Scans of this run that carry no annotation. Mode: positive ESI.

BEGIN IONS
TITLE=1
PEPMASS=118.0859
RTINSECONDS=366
118.0874 100
96.0090 15
95.9416 11
END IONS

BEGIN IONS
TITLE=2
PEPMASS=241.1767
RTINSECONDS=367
225.1456 13
224.9380 16
223.9986 17
219.1132 14
218.9998 13
203.9525 16
200.0378 13
196.1244 13
191.0179 13
185.9816 14
183.1428 25
176.9430 14
168.0375 13
163.9713 13
159.0073 13
139.0713 22
110.0721 12
81.0300 100
END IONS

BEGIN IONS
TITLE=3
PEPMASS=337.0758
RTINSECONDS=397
337.0717 100
332.7500 9
308.8973 6
262.1061 13
226.8810 13
155.9281 11
END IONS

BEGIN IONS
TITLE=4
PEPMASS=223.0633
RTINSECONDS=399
223.0630 100
221.1480 31
217.9906 16
204.0650 35
198.9899 27
196.0314 44
195.0277 21
185.9929 27
181.9697 27
180.1191 48
177.9749 22
177.0156 23
169.9463 21
161.1280 31
139.9998 16
116.9796 33
105.0309 31
END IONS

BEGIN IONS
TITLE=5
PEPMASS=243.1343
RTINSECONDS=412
243.1367 100
223.0565 9
218.0014 8
215.0468 10
213.1422 9
205.0495 9
201.9797 8
201.0746 7
196.0098 10
195.9625 10
191.0384 8
190.9688 7
176.0127 7
159.9451 7
143.9984 9
131.0309 9
116.0206 8
114.9762 8
END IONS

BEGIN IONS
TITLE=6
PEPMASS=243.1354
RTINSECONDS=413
243.1355 100
232.1275 8
224.0282 5
224.0061 8
221.1388 6
218.9910 6
200.9745 7
200.0539 7
199.0019 7
177.9455 5
170.9966 12
151.1452 5
141.9790 5
139.1138 6
111.0803 5
111.0455 7
97.0688 7
80.9488 7
END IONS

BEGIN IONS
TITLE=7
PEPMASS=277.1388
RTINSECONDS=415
277.1398 100
274.2782 9
240.0368 10
236.0126 11
235.0491 9
207.9858 10
205.0985 11
196.1157 11
168.9574 11
158.9952 12
156.0361 38
149.1210 14
147.0019 9
118.9912 9
83.0536 8
81.0648 13
80.0573 9
79.0543 9
END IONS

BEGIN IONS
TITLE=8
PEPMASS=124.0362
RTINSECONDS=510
88.0236 37
82.0669 100
END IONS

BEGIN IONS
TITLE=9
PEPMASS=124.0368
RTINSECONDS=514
124.0392 100
111.9375 19
END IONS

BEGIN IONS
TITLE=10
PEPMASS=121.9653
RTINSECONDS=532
121.9635 100
111.5912 5
111.5109 9
101.5530 15
END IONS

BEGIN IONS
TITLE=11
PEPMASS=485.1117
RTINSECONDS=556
485.1154 100
468.9322 3
430.0990 4
425.8628 3
423.1751 2
400.8375 3
389.9501 2
374.3744 3
346.8855 2
341.0646 2
329.8813 4
325.9189 3
325.1782 3
304.8102 3
243.0193 4
227.0486 2
226.0585 3
119.0485 2
END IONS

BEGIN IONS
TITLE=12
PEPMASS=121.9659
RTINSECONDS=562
121.9641 100
99.0152 9
88.9244 4
82.9256 4
80.9181 10
END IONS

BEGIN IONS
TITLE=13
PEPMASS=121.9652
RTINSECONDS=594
121.9648 100
109.5132 9
80.9402 13
END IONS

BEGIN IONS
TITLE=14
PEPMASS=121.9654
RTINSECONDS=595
121.9653 100
118.5291 6
99.0064 8
80.9306 12
END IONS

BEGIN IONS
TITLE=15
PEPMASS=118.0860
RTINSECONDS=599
118.0887 100
104.9285 9
102.0054 13
94.9402 11
76.9335 10
END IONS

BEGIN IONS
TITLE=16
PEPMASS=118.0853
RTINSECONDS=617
118.0868 100
76.9305 13
END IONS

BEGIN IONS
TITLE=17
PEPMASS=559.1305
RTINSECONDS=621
559.1321 100
474.8044 4
457.0553 4
455.0892 4
448.1214 4
445.1967 5
402.8303 5
374.1031 3
373.0954 8
357.0649 10
303.9971 10
300.0633 10
284.0352 5
226.0417 6
209.8846 8
209.0121 4
183.1018 6
END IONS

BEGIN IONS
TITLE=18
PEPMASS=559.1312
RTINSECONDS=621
559.1302 100
557.2886 1
532.9860 2
527.9875 1
521.1354 2
486.8668 1
373.0955 2
359.0275 1
358.0601 1
342.0023 1
337.1169 2
326.8472 1
325.9766 1
288.0474 1
288.0191 2
227.0424 1
161.0325 1
140.9921 2
END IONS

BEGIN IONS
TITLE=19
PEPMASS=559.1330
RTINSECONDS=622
559.1334 100
508.5197 1
499.1851 2
457.0892 2
433.9009 2
425.8242 2
383.0251 1
377.9604 1
373.1068 2
372.9830 1
358.3156 2
357.0735 3
267.0335 2
225.0646 3
225.0420 1
223.1288 2
209.0344 2
173.9896 1
END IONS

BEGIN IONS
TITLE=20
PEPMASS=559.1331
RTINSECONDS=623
559.1292 100
537.4508 3
517.6849 3
515.1281 3
511.9789 4
499.2984 3
473.9089 3
375.0944 3
371.0992 3
359.3424 3
349.9609 2
299.0611 5
287.0126 3
283.0474 5
224.0707 3
223.9501 3
133.9837 3
130.0952 4
END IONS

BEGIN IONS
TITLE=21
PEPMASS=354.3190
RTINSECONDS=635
354.3185 61
349.3130 15
337.1658 11
331.3047 100
326.6673 15
315.1053 11
313.2920 11
274.0999 16
253.1821 15
220.9374 11
217.1881 14
177.0544 15
175.0698 13
139.1562 11
137.0998 12
131.9618 11
124.9961 11
77.0043 17
END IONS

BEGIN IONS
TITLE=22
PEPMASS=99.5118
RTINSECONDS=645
98.0026 37
97.0162 16
88.0033 100
74.9358 39
END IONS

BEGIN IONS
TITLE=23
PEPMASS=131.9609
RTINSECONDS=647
131.9588 19
123.9619 7
121.9648 100
114.9487 15
END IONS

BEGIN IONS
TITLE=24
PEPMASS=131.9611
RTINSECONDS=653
123.9604 9
122.9672 5
121.9672 100
116.9762 13
109.0132 12
END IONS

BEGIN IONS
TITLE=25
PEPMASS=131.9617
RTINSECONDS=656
131.9632 7
121.9653 100
117.9372 9
103.9542 9
88.0101 12
END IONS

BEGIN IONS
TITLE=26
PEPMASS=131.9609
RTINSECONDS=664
131.9599 23
123.9628 6
121.9665 100
112.0229 13
89.9419 10
86.0986 8
END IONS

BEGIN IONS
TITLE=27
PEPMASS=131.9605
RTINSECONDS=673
131.9596 6
121.9654 100
120.0216 12
112.0172 8
END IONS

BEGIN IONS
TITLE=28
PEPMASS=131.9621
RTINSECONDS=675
131.9618 26
121.9653 100
117.9327 9
END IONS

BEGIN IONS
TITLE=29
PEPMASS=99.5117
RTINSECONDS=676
99.5109 100
97.5106 18
97.0094 67
88.0042 67
END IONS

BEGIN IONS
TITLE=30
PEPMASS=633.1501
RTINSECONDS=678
633.1479 100
630.4367 2
553.2919 2
447.1155 3
437.2140 2
374.0913 2
373.0967 3
372.1002 4
371.1336 1
371.0824 1
356.0676 3
342.0246 2
299.0724 1
236.1270 2
225.0615 2
224.0590 2
223.0609 1
162.0692 2
END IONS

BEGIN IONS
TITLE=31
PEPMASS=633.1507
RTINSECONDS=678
633.1481 100
620.1415 1
454.2612 1
448.1134 1
446.1201 2
391.1180 1
373.0970 8
372.0997 2
371.1558 2
371.0789 1
357.0825 3
300.0572 1
299.0615 2
297.0851 3
235.1249 1
225.0547 3
224.0626 2
211.0432 1
END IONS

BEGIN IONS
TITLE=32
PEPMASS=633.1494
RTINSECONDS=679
633.1523 100
631.4377 2
631.4030 2
429.0919 2
373.1027 7
372.0943 6
371.0995 2
360.0316 4
357.0986 3
302.8252 3
268.9854 2
267.0161 2
247.8185 3
225.0732 2
211.9994 2
169.0247 4
167.0525 3
149.0408 3
END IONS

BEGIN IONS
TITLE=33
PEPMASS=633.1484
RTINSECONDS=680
633.1434 100
630.0435 12
626.1237 8
622.7151 14
583.9915 12
583.4548 15
515.1504 9
455.3598 15
454.9663 8
420.1483 10
399.9187 8
386.9087 16
359.0353 9
344.0192 8
338.7996 8
230.1358 7
168.0446 8
162.9070 13
END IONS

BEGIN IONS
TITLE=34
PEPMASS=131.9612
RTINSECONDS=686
131.9592 16
123.9606 8
121.9654 100
117.9538 8
107.9274 9
101.0130 9
86.0889 8
END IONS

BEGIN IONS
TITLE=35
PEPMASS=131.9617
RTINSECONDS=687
131.9585 24
123.9384 16
122.9685 11
121.9641 100
118.0205 19
END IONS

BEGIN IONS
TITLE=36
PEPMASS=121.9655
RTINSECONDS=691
121.9660 100
103.9550 1
END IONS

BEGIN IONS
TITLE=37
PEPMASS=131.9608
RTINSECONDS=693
131.9601 11
123.9633 5
121.9671 100
98.9418 5
86.0951 9
END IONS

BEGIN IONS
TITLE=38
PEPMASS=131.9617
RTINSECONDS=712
131.9609 19
123.9641 7
122.9653 6
121.9658 100
121.9432 6
END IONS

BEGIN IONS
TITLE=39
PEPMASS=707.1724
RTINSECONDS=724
707.1646 100
704.4584 5
684.9114 4
472.2244 4
448.9143 4
445.1038 5
379.0440 4
368.1911 5
354.9682 5
322.8695 4
301.0508 5
285.0038 5
283.0406 5
237.9827 4
223.0616 4
219.0234 4
217.9488 4
181.0833 4
END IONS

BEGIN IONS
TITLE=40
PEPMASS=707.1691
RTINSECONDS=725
707.1677 100
445.1131 2
374.1041 2
373.1094 1
372.1068 2
359.9864 1
357.0721 3
343.0135 2
337.1029 1
301.0586 3
268.9836 3
242.0708 2
225.0512 4
223.1319 1
223.0618 2
210.0315 1
209.0195 2
192.9925 1
END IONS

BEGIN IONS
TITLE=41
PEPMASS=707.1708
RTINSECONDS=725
707.1702 100
672.2231 2
668.1739 1
447.1137 2
432.0882 2
373.1068 4
372.0981 4
371.1020 3
366.1911 1
356.0830 1
355.0716 2
327.8655 1
299.0586 3
239.0878 1
223.0662 1
209.0276 1
189.1349 2
180.0405 1
END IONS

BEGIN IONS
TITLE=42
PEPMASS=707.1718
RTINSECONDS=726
707.1719 100
663.4801 4
626.9592 3
622.7271 3
604.3082 3
583.0269 3
528.7267 5
477.8264 4
447.2594 4
443.8083 4
374.0992 3
365.1833 3
337.9073 4
277.8227 3
260.1357 4
229.9144 4
226.0664 4
162.9107 4
END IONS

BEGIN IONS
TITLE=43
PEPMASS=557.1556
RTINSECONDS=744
557.1541 100
550.8400 8
549.7843 7
529.7675 7
509.9533 7
429.1026 9
373.0980 13
371.0992 15
316.1566 9
305.1373 8
287.0290 13
224.0611 9
209.0252 6
196.0679 8
123.0404 12
91.0560 7
90.9750 7
82.9454 13
END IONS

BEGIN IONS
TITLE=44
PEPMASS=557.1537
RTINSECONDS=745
557.1524 100
555.4374 4
555.0564 3
499.2831 4
465.9213 5
458.8732 4
387.2049 6
372.0999 4
363.0210 5
357.0650 4
345.9660 4
337.9110 4
322.1620 7
266.0184 3
216.0081 3
209.0470 5
196.8651 4
168.0396 5
END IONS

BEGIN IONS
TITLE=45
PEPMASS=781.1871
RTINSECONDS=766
781.1889 100
503.0993 2
372.1003 7
371.0971 9
359.0324 5
357.0706 3
355.0675 2
343.0126 3
300.0607 2
299.0596 4
298.0880 3
285.0066 3
281.0522 3
269.0056 2
268.9725 3
225.0482 3
223.0605 3
167.0493 2
END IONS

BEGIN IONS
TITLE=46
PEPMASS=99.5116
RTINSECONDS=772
99.5126 79
97.0715 8
97.0079 100
END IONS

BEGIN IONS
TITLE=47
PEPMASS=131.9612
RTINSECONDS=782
131.9617 16
121.9651 100
120.0241 8
109.0185 6
88.0023 7
86.1035 10
END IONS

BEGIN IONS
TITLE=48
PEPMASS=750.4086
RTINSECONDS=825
713.3873 4
712.3869 11
711.3840 49
710.3854 44
709.3790 100
696.3523 3
695.3483 3
694.3513 4
473.1438 4
333.0678 5
331.1453 6
END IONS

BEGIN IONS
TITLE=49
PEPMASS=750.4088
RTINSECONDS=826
713.3801 3
712.3842 16
711.3829 40
710.3837 57
709.3800 100
695.3505 4
694.3518 5
693.3600 6
369.1973 3
219.0974 4
END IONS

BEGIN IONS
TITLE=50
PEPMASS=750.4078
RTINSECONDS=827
712.3826 18
711.3831 49
710.3854 39
709.3812 100
695.3428 5
694.3516 6
693.3529 11
487.1879 4
387.2076 6
333.0714 4
219.0922 3
END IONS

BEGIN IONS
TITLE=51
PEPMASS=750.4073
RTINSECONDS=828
712.3819 14
711.3819 53
710.3841 46
709.3807 100
694.3521 6
693.3493 12
471.1580 3
333.0643 4
331.1534 4
147.1159 3
END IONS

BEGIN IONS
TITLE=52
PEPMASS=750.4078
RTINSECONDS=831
712.3805 14
711.3793 47
710.3828 44
709.3816 100
695.3505 5
694.3588 4
693.3459 11
441.2927 4
331.1496 4
219.0927 3
END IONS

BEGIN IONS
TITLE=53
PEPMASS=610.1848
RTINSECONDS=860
610.1877 39
418.9902 20
386.9461 11
358.0555 10
357.0645 24
356.0710 30
355.0730 100
355.0216 13
299.0632 54
285.0081 35
281.0533 11
268.9790 21
267.0058 13
239.0960 42
221.0851 9
215.9974 10
167.0561 20
149.0444 33
END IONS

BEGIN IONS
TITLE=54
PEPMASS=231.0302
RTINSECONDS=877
231.0307 16
209.0188 6
201.0168 5
193.0251 8
192.0213 5
191.0239 8
187.8806 8
180.9991 19
178.9955 5
178.0269 6
173.9957 6
172.9784 5
171.9923 97
150.9672 8
149.9703 8
148.9768 100
141.9743 8
138.9952 5
END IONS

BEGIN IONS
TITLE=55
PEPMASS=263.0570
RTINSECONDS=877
253.0359 6
213.0124 8
206.0195 32
205.0184 16
204.0190 85
191.0038 8
190.1083 13
183.0042 21
182.0022 10
181.0475 6
181.0036 100
164.0096 8
162.9904 6
146.9792 6
144.9820 60
131.9435 7
123.9621 7
121.9656 39
END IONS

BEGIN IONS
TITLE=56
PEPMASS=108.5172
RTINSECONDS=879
106.0164 43
98.0126 100
93.9008 5
93.0050 14
91.9616 13
74.9490 15
END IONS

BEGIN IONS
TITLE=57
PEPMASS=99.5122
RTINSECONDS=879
98.0079 17
97.0094 100
89.0018 11
88.0041 45
78.9999 6
75.9296 4
END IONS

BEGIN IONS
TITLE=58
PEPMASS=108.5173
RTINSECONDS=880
99.0143 6
99.0014 6
98.9464 4
98.0128 100
97.0064 5
93.9568 7
89.0104 4
87.9995 9
85.0059 5
80.9317 3
END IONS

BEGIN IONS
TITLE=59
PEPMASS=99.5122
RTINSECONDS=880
98.0082 28
97.0093 100
89.0023 8
88.0043 48
78.9969 5
END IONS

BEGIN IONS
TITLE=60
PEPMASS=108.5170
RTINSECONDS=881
106.0134 15
98.9510 6
98.0130 100
97.0084 53
96.0691 11
96.0093 60
95.9400 9
95.0117 9
89.0085 11
88.0725 8
88.0044 13
87.0038 63
82.9265 6
80.9338 4
78.0045 13
END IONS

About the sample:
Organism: Citrus medica
Mass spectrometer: maXis 4G
Preparation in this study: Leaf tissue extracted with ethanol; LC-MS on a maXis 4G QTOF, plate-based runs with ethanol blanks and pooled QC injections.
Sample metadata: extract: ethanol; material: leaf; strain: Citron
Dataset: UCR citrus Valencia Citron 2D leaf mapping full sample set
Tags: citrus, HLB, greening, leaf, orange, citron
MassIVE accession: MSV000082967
